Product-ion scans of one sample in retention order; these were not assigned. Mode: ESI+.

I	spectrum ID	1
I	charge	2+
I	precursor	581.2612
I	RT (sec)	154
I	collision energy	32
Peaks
84.0445 : 14%
84.0808 : 18%
101.0711 : 9%
105.0660 : 100%
129.1025 : 75%
133.0612 : 10%
157.0986 : 10%
164.0352 : 11%
181.0615 : 39%
185.0943 : 10%
186.1240 : 31%
198.0882 : 8%
199.0711 : 22%
204.1344 : 16%
216.0979 : 95%
227.0674 : 10%
244.0904 : 15%
261.1563 : 21%
314.1012 : 13%
331.1270 : 27%
348.1788 : 12%
370.2147 : 20%
445.2412 : 64%
446.2456 : 9%
459.1841 : 8%
532.2724 : 26%
563.7429 : 8%
572.2536 : 10%
572.7539 : 18%
581.2606 : 57%
703.3400 : 40%
704.3352 : 9%
814.3651 : 12%
831.3859 : 12%
946.4258 : 59%
947.4227 : 25%
$$$$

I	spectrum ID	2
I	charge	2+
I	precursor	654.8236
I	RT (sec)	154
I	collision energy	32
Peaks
101.0713 : 6%
105.0655 : 4%
106.0494 : 4%
115.8650 : 2%
129.1025 : 54%
129.1242 : 3%
153.0666 : 2%
168.4073 : 2%
171.1144 : 3%
175.0701 : 3%
186.1253 : 4%
187.1075 : 3%
193.0830 : 6%
216.0975 : 10%
239.1472 : 3%
268.0947 : 2%
298.1151 : 3%
303.1317 : 4%
330.1818 : 3%
431.2250 : 3%
494.0756 : 3%
541.2652 : 3%
550.2845 : 3%
558.7819 : 8%
559.2867 : 6%
597.7971 : 3%
602.3029 : 7%
602.7974 : 3%
645.8138 : 4%
646.3169 : 8%
646.8112 : 3%
654.8247 : 100%
687.3901 : 3%
901.4969 : 4%
902.4970 : 3%
$$$$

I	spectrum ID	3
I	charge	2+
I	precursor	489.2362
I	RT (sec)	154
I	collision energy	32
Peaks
70.0657 : 5%
110.0717 : 8%
112.0876 : 6%
129.1018 : 4%
143.0824 : 3%
171.2408 : 4%
173.0921 : 8%
175.1183 : 12%
183.0748 : 5%
261.5963 : 3%
304.9638 : 4%
331.2278 : 4%
474.2294 : 32%
474.7297 : 8%
480.2306 : 6%
480.7304 : 4%
489.2372 : 100%
877.8972 : 4%
$$$$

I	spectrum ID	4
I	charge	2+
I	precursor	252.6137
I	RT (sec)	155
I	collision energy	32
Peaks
60.0561 : 8%
70.0654 : 19%
80.0498 : 8%
82.0651 : 23%
84.0444 : 97%
85.0291 : 18%
108.0445 : 32%
112.0866 : 14%
116.0712 : 21%
126.0554 : 11%
136.0407 : 17%
154.0487 : 32%
158.0925 : 8%
162.5864 : 8%
175.1190 : 52%
189.1006 : 19%
193.0982 : 8%
197.0972 : 23%
199.0954 : 70%
199.5961 : 13%
207.1120 : 20%
211.0961 : 43%
211.5960 : 12%
220.1011 : 13%
221.1040 : 10%
225.0936 : 33%
225.5949 : 11%
227.1038 : 8%
234.0945 : 17%
235.5874 : 10%
249.0989 : 9%
269.1259 : 8%
286.1510 : 100%
287.1501 : 16%
304.1628 : 22%
430.1728 : 8%
$$$$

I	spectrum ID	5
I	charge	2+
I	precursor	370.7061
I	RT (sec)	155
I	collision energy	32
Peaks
83.0606 : 3%
84.0808 : 15%
86.0965 : 37%
87.0554 : 15%
110.0714 : 100%
111.0745 : 4%
129.1024 : 26%
132.1016 : 7%
138.0668 : 4%
155.0930 : 20%
166.0875 : 4%
187.1080 : 3%
191.0818 : 3%
200.1393 : 3%
212.0972 : 7%
229.1212 : 7%
230.1504 : 3%
246.1441 : 5%
248.1172 : 3%
249.0988 : 14%
266.1256 : 22%
296.1555 : 6%
296.6465 : 11%
305.1550 : 11%
305.6519 : 10%
314.1652 : 17%
314.6687 : 4%
347.7062 : 5%
348.1955 : 7%
353.1862 : 6%
361.7043 : 5%
362.1940 : 15%
362.6933 : 5%
367.1741 : 5%
370.7062 : 89%
495.2671 : 6%
$$$$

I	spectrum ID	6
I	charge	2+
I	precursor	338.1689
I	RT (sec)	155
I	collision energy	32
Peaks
56.0498 : 4%
72.0809 : 72%
84.0445 : 70%
84.0809 : 37%
88.0396 : 12%
101.0709 : 29%
102.0551 : 26%
129.0657 : 10%
129.1024 : 100%
130.0864 : 39%
139.0496 : 9%
147.1129 : 49%
155.0820 : 6%
157.0977 : 13%
181.0610 : 40%
199.0708 : 25%
209.0559 : 4%
216.1345 : 5%
217.0812 : 5%
226.1194 : 12%
227.0662 : 33%
239.1509 : 12%
240.1334 : 17%
257.1613 : 36%
258.1449 : 93%
259.1470 : 9%
275.1715 : 30%
319.1417 : 5%
355.1612 : 31%
356.1651 : 5%
374.2378 : 6%
383.1593 : 10%
414.2325 : 8%
431.2627 : 29%
432.2602 : 6%
546.2833 : 5%
$$$$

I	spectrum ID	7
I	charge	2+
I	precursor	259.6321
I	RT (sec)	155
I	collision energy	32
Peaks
55.0546 : 7%
60.0558 : 6%
60.0811 : 10%
70.0288 : 5%
70.0652 : 24%
72.0809 : 32%
84.0448 : 12%
85.0285 : 67%
88.0395 : 34%
99.0442 : 58%
99.0918 : 7%
102.0550 : 13%
112.0870 : 17%
117.0549 : 10%
127.0868 : 33%
130.0501 : 14%
142.0858 : 13%
148.0610 : 12%
152.0708 : 23%
157.1088 : 8%
169.0983 : 8%
170.0805 : 7%
175.1042 : 12%
187.1081 : 89%
188.1104 : 6%
201.0756 : 24%
207.1110 : 7%
239.1499 : 11%
242.1118 : 18%
274.1868 : 8%
286.1513 : 25%
287.1360 : 15%
304.1617 : 100%
305.1651 : 11%
336.1685 : 5%
403.2303 : 15%
$$$$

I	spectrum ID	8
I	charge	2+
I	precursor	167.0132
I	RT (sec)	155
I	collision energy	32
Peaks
58.9429 : 3%
71.9294 : 3%
72.9377 : 5%
74.9377 : 9%
75.9458 : 4%
84.9598 : 100%
88.9530 : 7%
90.9478 : 6%
91.9405 : 20%
92.9481 : 7%
93.9563 : 4%
102.9702 : 13%
104.9484 : 45%
105.9347 : 26%
106.9640 : 57%
106.9906 : 13%
111.0240 : 15%
117.9355 : 4%
120.9440 : 6%
121.0075 : 19%
121.0836 : 3%
122.9587 : 5%
123.9463 : 6%
125.0025 : 12%
125.0719 : 4%
130.9656 : 7%
132.9436 : 6%
134.9597 : 6%
138.9540 : 5%
139.0178 : 21%
148.9763 : 8%
149.0014 : 4%
149.0242 : 4%
149.0460 : 4%
149.9616 : 18%
152.9701 : 13%
$$$$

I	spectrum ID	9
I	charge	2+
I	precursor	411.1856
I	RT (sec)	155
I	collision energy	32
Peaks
60.0452 : 11%
61.4648 : 7%
64.0525 : 7%
69.7153 : 7%
72.0815 : 9%
84.0450 : 22%
84.0812 : 10%
86.0590 : 9%
88.0399 : 16%
102.0546 : 10%
110.0717 : 100%
111.0745 : 14%
129.0666 : 8%
129.1029 : 9%
173.0929 : 28%
190.0457 : 29%
201.0903 : 17%
209.1402 : 16%
304.1634 : 9%
399.1918 : 9%
450.1703 : 8%
490.0390 : 8%
621.2940 : 19%
$$$$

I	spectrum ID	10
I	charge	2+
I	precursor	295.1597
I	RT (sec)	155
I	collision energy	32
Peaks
60.0446 : 32%
69.0700 : 18%
84.0444 : 33%
84.0809 : 21%
86.0965 : 39%
88.0394 : 8%
102.0551 : 14%
106.0500 : 100%
129.1023 : 63%
181.0609 : 4%
208.1087 : 6%
209.0920 : 9%
211.6249 : 8%
213.1315 : 3%
220.1369 : 22%
220.6391 : 5%
226.1201 : 27%
231.1418 : 12%
243.1464 : 4%
249.1531 : 4%
259.1370 : 14%
277.1475 : 38%
277.6488 : 4%
278.1486 : 5%
319.1377 : 4%
336.1647 : 5%
337.1506 : 21%
338.1536 : 3%
354.1774 : 13%
371.2039 : 10%
422.2390 : 4%
439.2654 : 6%
449.2478 : 6%
450.2384 : 7%
467.2605 : 18%
468.2612 : 5%
$$$$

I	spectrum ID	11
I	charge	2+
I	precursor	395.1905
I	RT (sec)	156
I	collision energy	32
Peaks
72.0809 : 33%
84.0445 : 56%
84.0807 : 32%
87.0554 : 8%
88.0395 : 10%
101.0709 : 17%
102.0549 : 20%
110.0719 : 12%
120.0809 : 36%
129.0666 : 11%
129.1024 : 100%
134.0452 : 20%
139.0508 : 8%
181.0605 : 17%
209.0555 : 8%
222.1243 : 7%
226.0760 : 17%
226.1212 : 11%
227.0677 : 6%
239.1518 : 17%
240.1357 : 30%
262.1398 : 36%
319.1395 : 5%
336.1630 : 12%
337.1505 : 53%
338.1528 : 5%
354.1762 : 9%
355.1595 : 20%
372.1870 : 19%
373.1734 : 39%
377.1787 : 6%
382.1730 : 7%
383.1729 : 7%
390.1990 : 21%
477.2443 : 5%
546.2819 : 12%
$$$$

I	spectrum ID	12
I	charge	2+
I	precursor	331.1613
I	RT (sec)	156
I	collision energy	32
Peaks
56.0498 : 6%
70.0653 : 22%
72.0808 : 37%
84.0445 : 74%
85.0287 : 5%
102.0551 : 66%
112.0869 : 20%
115.0866 : 12%
130.0500 : 29%
138.0912 : 8%
148.0604 : 19%
157.1088 : 17%
183.1130 : 100%
184.1158 : 9%
201.1233 : 10%
211.1079 : 14%
234.6319 : 6%
239.1505 : 5%
241.0813 : 7%
248.6282 : 7%
267.1458 : 5%
286.1521 : 5%
290.1482 : 8%
304.1470 : 15%
308.6642 : 6%
339.2137 : 7%
367.2088 : 33%
368.2115 : 5%
369.1911 : 6%
397.1830 : 29%
398.1845 : 6%
415.1943 : 12%
433.2047 : 16%
468.2567 : 18%
496.2511 : 30%
497.2548 : 7%
$$$$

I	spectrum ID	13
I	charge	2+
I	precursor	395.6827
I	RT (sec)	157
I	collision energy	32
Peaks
72.0810 : 41%
84.0445 : 54%
84.0809 : 39%
88.0389 : 11%
101.0714 : 16%
102.0550 : 25%
110.0711 : 10%
120.0807 : 22%
129.0667 : 7%
129.1024 : 100%
130.1057 : 6%
134.0447 : 19%
139.0494 : 6%
157.0954 : 5%
175.0467 : 6%
181.0608 : 15%
199.0710 : 7%
209.0550 : 7%
222.1229 : 5%
226.0760 : 14%
226.1282 : 12%
239.1492 : 20%
240.1345 : 37%
262.1401 : 37%
336.1706 : 12%
337.1505 : 45%
338.1526 : 8%
354.1769 : 8%
355.1614 : 24%
372.1870 : 22%
373.1737 : 41%
374.1698 : 6%
382.1723 : 6%
383.1678 : 6%
390.1956 : 18%
546.2844 : 10%
$$$$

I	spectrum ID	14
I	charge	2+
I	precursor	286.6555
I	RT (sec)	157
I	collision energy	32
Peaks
60.0447 : 36%
60.0558 : 6%
69.0699 : 16%
70.0653 : 29%
84.0445 : 29%
84.0807 : 20%
86.0966 : 37%
88.0389 : 12%
102.0557 : 12%
106.0500 : 100%
112.0868 : 16%
129.1023 : 59%
140.0819 : 6%
157.1079 : 20%
196.0947 : 11%
208.1070 : 6%
209.0919 : 6%
211.6230 : 6%
220.1372 : 19%
222.0695 : 4%
226.1195 : 27%
227.1062 : 9%
234.0741 : 6%
234.5850 : 7%
269.1300 : 6%
277.5843 : 6%
319.1403 : 5%
336.1654 : 7%
337.1504 : 21%
354.1776 : 15%
371.2035 : 8%
422.2368 : 5%
439.2698 : 5%
449.2526 : 6%
450.2412 : 8%
467.2611 : 18%
$$$$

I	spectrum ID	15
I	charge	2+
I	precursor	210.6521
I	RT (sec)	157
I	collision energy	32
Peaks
58.0650 : 8%
70.0653 : 18%
72.0807 : 23%
72.9363 : 6%
84.0445 : 15%
84.0810 : 12%
85.0760 : 27%
86.0965 : 10%
105.9346 : 13%
112.1121 : 88%
129.1388 : 35%
138.1278 : 11%
149.9619 : 19%
150.0553 : 23%
151.0403 : 9%
162.0916 : 33%
164.0796 : 8%
164.1071 : 38%
165.0526 : 30%
167.9740 : 8%
172.6117 : 8%
183.1136 : 19%
183.1483 : 16%
183.9133 : 14%
192.0655 : 8%
192.1012 : 11%
196.9198 : 32%
202.1398 : 17%
208.0975 : 100%
214.9314 : 12%
215.6534 : 7%
229.0000 : 31%
289.2457 : 8%
302.8120 : 10%
320.8327 : 6%
363.2418 : 9%
$$$$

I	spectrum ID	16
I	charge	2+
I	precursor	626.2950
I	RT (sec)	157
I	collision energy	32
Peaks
110.0711 : 16%
158.0920 : 7%
218.1481 : 5%
221.5735 : 4%
324.0817 : 6%
431.2871 : 7%
568.3293 : 6%
595.7811 : 9%
604.3005 : 100%
604.7961 : 47%
605.2822 : 5%
626.2859 : 8%
863.7898 : 5%
$$$$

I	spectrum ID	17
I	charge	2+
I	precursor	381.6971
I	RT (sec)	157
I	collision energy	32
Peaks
60.0441 : 7%
70.0654 : 11%
72.0820 : 7%
77.8187 : 7%
84.0447 : 12%
84.0819 : 7%
86.0964 : 47%
88.1565 : 7%
110.0713 : 66%
129.1038 : 9%
132.1021 : 100%
132.1223 : 8%
136.0755 : 11%
155.0360 : 9%
155.0939 : 12%
247.1074 : 6%
266.1259 : 10%
302.8149 : 7%
325.1576 : 20%
364.1683 : 9%
372.6739 : 12%
373.1760 : 8%
381.6964 : 93%
$$$$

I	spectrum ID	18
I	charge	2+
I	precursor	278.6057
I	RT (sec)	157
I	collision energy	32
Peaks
60.0447 : 8%
69.0698 : 6%
70.0654 : 8%
72.0813 : 5%
84.0450 : 14%
84.0813 : 14%
86.0969 : 16%
88.0403 : 7%
102.0559 : 7%
106.0505 : 17%
132.1029 : 6%
149.0237 : 24%
156.5720 : 15%
165.5760 : 23%
174.5820 : 15%
184.0690 : 10%
185.1035 : 7%
190.0925 : 6%
193.0747 : 6%
193.5710 : 7%
205.0791 : 54%
205.5762 : 8%
214.0844 : 100%
214.5878 : 18%
221.0917 : 8%
223.0898 : 38%
223.5933 : 8%
226.1191 : 8%
232.1444 : 17%
255.6019 : 6%
260.1445 : 36%
261.8913 : 19%
269.6007 : 11%
270.0916 : 7%
278.6028 : 34%
354.1810 : 6%
$$$$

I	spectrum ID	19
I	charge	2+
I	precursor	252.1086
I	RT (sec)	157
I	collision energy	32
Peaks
70.0654 : 23%
82.0658 : 14%
84.0445 : 96%
85.0286 : 17%
108.0441 : 23%
116.0697 : 15%
136.0397 : 26%
154.0484 : 32%
175.1201 : 42%
197.0993 : 20%
198.1126 : 28%
199.0938 : 75%
199.5947 : 15%
206.0948 : 15%
207.1138 : 18%
211.0993 : 29%
220.1022 : 20%
225.0953 : 25%
234.0920 : 17%
237.9084 : 26%
286.1517 : 100%
304.1649 : 23%
358.3825 : 15%
397.1886 : 15%
$$$$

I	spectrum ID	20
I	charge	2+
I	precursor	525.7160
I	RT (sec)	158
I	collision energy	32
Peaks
83.0605 : 4%
84.0445 : 2%
93.0448 : 3%
110.0714 : 100%
111.0751 : 4%
129.1026 : 2%
138.0658 : 5%
164.1182 : 12%
209.1400 : 30%
210.1433 : 3%
225.0965 : 3%
237.1348 : 19%
253.0939 : 7%
262.1027 : 4%
334.1519 : 3%
381.1696 : 5%
395.1681 : 2%
399.1606 : 4%
416.6940 : 2%
452.6808 : 11%
453.1823 : 3%
461.6846 : 3%
516.7151 : 3%
517.2126 : 4%
525.7186 : 59%
553.2014 : 3%
652.2666 : 6%
668.2269 : 3%
814.2980 : 9%
815.2922 : 3%
913.3585 : 4%
$$$$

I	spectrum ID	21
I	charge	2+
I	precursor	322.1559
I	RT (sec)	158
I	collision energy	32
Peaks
56.0499 : 6%
70.0653 : 22%
72.0809 : 32%
84.0445 : 70%
85.0284 : 6%
102.0551 : 52%
112.0871 : 19%
115.0868 : 12%
130.0501 : 27%
138.0910 : 7%
140.0819 : 5%
148.0605 : 18%
155.1190 : 5%
157.1089 : 18%
183.1131 : 100%
184.1154 : 9%
211.1081 : 13%
234.6300 : 5%
241.0818 : 7%
248.6303 : 7%
267.1458 : 4%
290.1504 : 6%
304.1459 : 10%
339.2153 : 7%
367.2088 : 37%
368.2123 : 5%
369.1871 : 9%
379.1720 : 5%
397.1832 : 32%
398.1828 : 6%
415.1959 : 12%
433.2029 : 9%
468.2581 : 21%
469.2610 : 5%
496.2510 : 31%
497.2579 : 7%
$$$$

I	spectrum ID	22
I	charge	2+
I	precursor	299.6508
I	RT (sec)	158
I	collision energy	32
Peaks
60.0445 : 8%
73.0468 : 5%
84.0445 : 61%
101.0708 : 8%
102.0551 : 23%
110.0715 : 60%
130.0502 : 68%
138.0667 : 5%
147.0764 : 15%
178.1326 : 10%
199.0708 : 14%
203.6150 : 7%
217.0798 : 3%
223.1546 : 26%
226.1233 : 4%
241.1187 : 13%
251.1498 : 31%
265.0200 : 15%
266.0204 : 6%
267.0091 : 8%
281.0513 : 100%
282.0519 : 30%
282.1324 : 14%
282.6326 : 4%
283.0412 : 32%
284.0403 : 7%
285.0260 : 9%
290.1626 : 8%
302.0617 : 13%
308.1679 : 5%
365.1919 : 12%
367.2058 : 3%
434.2135 : 11%
435.2153 : 3%
452.2235 : 9%
469.2490 : 5%
$$$$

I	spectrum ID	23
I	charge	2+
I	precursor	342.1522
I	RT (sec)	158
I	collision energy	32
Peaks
70.0651 : 16%
72.0806 : 14%
84.0444 : 14%
102.0546 : 10%
112.0874 : 15%
115.0861 : 14%
128.0365 : 6%
133.3885 : 5%
183.1131 : 26%
201.1238 : 24%
211.1057 : 9%
239.1507 : 11%
241.1287 : 12%
269.1269 : 7%
287.1329 : 9%
342.1530 : 70%
350.1872 : 7%
385.2181 : 7%
403.2166 : 6%
416.1798 : 15%
486.2627 : 7%
514.2592 : 6%
532.2756 : 26%
643.2964 : 7%
661.3169 : 100%
662.3101 : 24%
$$$$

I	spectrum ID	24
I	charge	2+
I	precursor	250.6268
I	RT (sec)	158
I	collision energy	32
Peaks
72.0807 : 100%
88.0401 : 17%
102.0558 : 17%
130.0493 : 21%
136.0749 : 73%
144.1026 : 56%
146.0605 : 33%
152.0719 : 18%
165.0543 : 30%
188.9698 : 24%
204.0546 : 25%
205.0141 : 32%
206.9810 : 36%
216.1246 : 33%
218.9849 : 23%
222.0177 : 17%
232.0743 : 29%
232.1200 : 32%
233.1473 : 17%
236.9967 : 22%
286.1497 : 36%
$$$$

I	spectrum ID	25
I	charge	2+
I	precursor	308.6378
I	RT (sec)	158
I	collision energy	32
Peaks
70.0292 : 31%
70.0653 : 100%
71.0687 : 3%
84.0810 : 16%
88.0392 : 9%
112.0874 : 4%
115.0872 : 4%
116.0708 : 62%
123.4784 : 4%
130.0865 : 15%
195.0830 : 4%
210.1130 : 5%
218.8679 : 12%
225.1231 : 10%
237.1089 : 5%
251.5991 : 22%
252.1012 : 6%
255.1050 : 9%
258.8546 : 5%
262.1261 : 5%
272.1369 : 7%
273.1447 : 4%
276.8739 : 4%
290.1563 : 7%
291.0891 : 8%
291.1541 : 22%
300.1259 : 7%
308.6376 : 5%
386.1904 : 7%
387.1656 : 21%
473.2043 : 7%
484.1739 : 4%
501.2160 : 22%
502.1938 : 24%
$$$$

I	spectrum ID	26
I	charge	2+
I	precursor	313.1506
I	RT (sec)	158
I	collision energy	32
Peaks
55.0550 : 4%
70.0653 : 24%
72.0809 : 34%
84.0445 : 44%
91.0543 : 18%
102.0552 : 13%
112.0875 : 14%
115.0876 : 8%
130.0490 : 14%
138.0919 : 6%
140.0832 : 5%
149.0234 : 12%
155.1199 : 4%
157.1084 : 25%
183.1130 : 100%
184.1175 : 8%
211.1088 : 10%
239.1505 : 4%
241.0841 : 7%
248.6305 : 6%
267.1465 : 4%
281.0517 : 18%
283.0320 : 6%
290.1479 : 4%
297.0470 : 4%
299.0621 : 75%
304.1455 : 5%
339.2136 : 4%
367.2087 : 17%
369.1906 : 8%
379.1722 : 4%
397.1833 : 38%
398.1914 : 6%
415.1947 : 13%
468.2581 : 4%
496.2530 : 9%
$$$$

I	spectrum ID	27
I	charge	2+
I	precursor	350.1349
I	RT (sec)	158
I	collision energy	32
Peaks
70.0653 : 12%
72.0813 : 8%
84.0446 : 40%
102.0552 : 13%
110.0719 : 49%
110.4657 : 8%
114.5662 : 7%
129.1042 : 9%
130.0505 : 9%
182.5637 : 12%
185.1039 : 16%
191.0761 : 11%
191.5682 : 20%
195.0792 : 27%
197.0968 : 9%
198.0885 : 9%
203.5743 : 39%
212.0882 : 65%
212.5824 : 26%
221.0930 : 77%
221.5871 : 9%
230.1022 : 12%
271.0576 : 11%
276.6074 : 41%
277.1058 : 18%
285.6155 : 46%
286.1115 : 10%
315.0476 : 10%
332.1242 : 27%
332.6224 : 13%
341.1255 : 41%
341.6272 : 19%
350.1332 : 100%
381.1464 : 15%
385.2119 : 10%
423.1732 : 18%
$$$$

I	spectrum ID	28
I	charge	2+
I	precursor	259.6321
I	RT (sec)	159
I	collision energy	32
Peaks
59.0261 : 7%
60.0810 : 10%
70.0654 : 18%
72.0810 : 27%
84.0441 : 19%
85.0282 : 85%
86.0967 : 12%
88.0392 : 26%
99.0444 : 19%
102.0557 : 11%
112.0876 : 9%
127.0869 : 20%
130.0498 : 13%
142.0867 : 23%
147.1129 : 13%
148.0622 : 15%
152.0717 : 17%
157.1101 : 11%
175.1039 : 10%
187.1086 : 84%
197.1647 : 12%
201.0744 : 14%
202.1238 : 8%
242.1152 : 12%
286.1506 : 25%
287.1393 : 15%
304.1613 : 100%
305.1682 : 9%
403.2343 : 16%
$$$$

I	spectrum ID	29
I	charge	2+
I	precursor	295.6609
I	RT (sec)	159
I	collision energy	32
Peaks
70.0295 : 7%
84.0453 : 12%
84.0809 : 15%
85.0397 : 35%
86.0973 : 8%
87.0555 : 24%
88.0398 : 13%
102.0559 : 10%
106.0505 : 15%
107.0506 : 12%
119.0508 : 9%
123.0457 : 11%
129.1026 : 14%
136.0762 : 41%
146.0615 : 9%
147.0456 : 10%
165.0553 : 55%
182.0819 : 53%
191.0815 : 20%
198.0553 : 13%
205.0805 : 7%
216.0659 : 88%
231.1434 : 14%
233.0916 : 17%
237.0873 : 77%
250.1185 : 28%
259.1366 : 18%
261.0879 : 26%
262.0714 : 100%
277.1478 : 36%
279.0982 : 67%
283.1242 : 14%
283.6200 : 11%
284.1146 : 9%
347.6488 : 8%
385.1646 : 9%
$$$$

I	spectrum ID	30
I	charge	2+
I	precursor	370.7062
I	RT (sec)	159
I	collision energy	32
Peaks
84.0809 : 17%
86.0967 : 32%
87.0555 : 16%
110.0715 : 100%
115.2986 : 3%
129.1029 : 28%
132.1022 : 5%
138.0671 : 4%
155.0928 : 18%
166.0857 : 5%
191.0830 : 5%
212.0976 : 6%
216.0851 : 5%
228.8932 : 4%
229.1218 : 5%
246.1477 : 5%
248.1177 : 4%
249.1021 : 11%
266.1247 : 25%
287.1604 : 7%
296.1550 : 5%
296.6462 : 12%
305.1490 : 5%
305.6557 : 10%
308.2948 : 3%
314.1649 : 15%
314.6674 : 5%
348.1977 : 7%
353.1890 : 8%
361.6974 : 4%
362.1945 : 9%
367.1742 : 5%
370.7061 : 92%
495.2635 : 9%
539.8043 : 4%
$$$$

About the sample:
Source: Homo sapiens
MS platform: Thermo Q Exactive HF-X Orbitrap
Preparation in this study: Seminal plasma (50 µL) extracted with methanol containing tryptophan-d5, dried, reconstituted in water-methanol; reversed-phase UPLC HSS T3 C18, Q Exactive HF-X Orbitrap.
Study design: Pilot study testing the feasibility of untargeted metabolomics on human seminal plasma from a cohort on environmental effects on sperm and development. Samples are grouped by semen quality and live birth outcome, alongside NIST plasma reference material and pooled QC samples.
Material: seminal plasma
Birth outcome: Live birth
Clinical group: low semen quality
This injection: seminal quality: LSQ
Study: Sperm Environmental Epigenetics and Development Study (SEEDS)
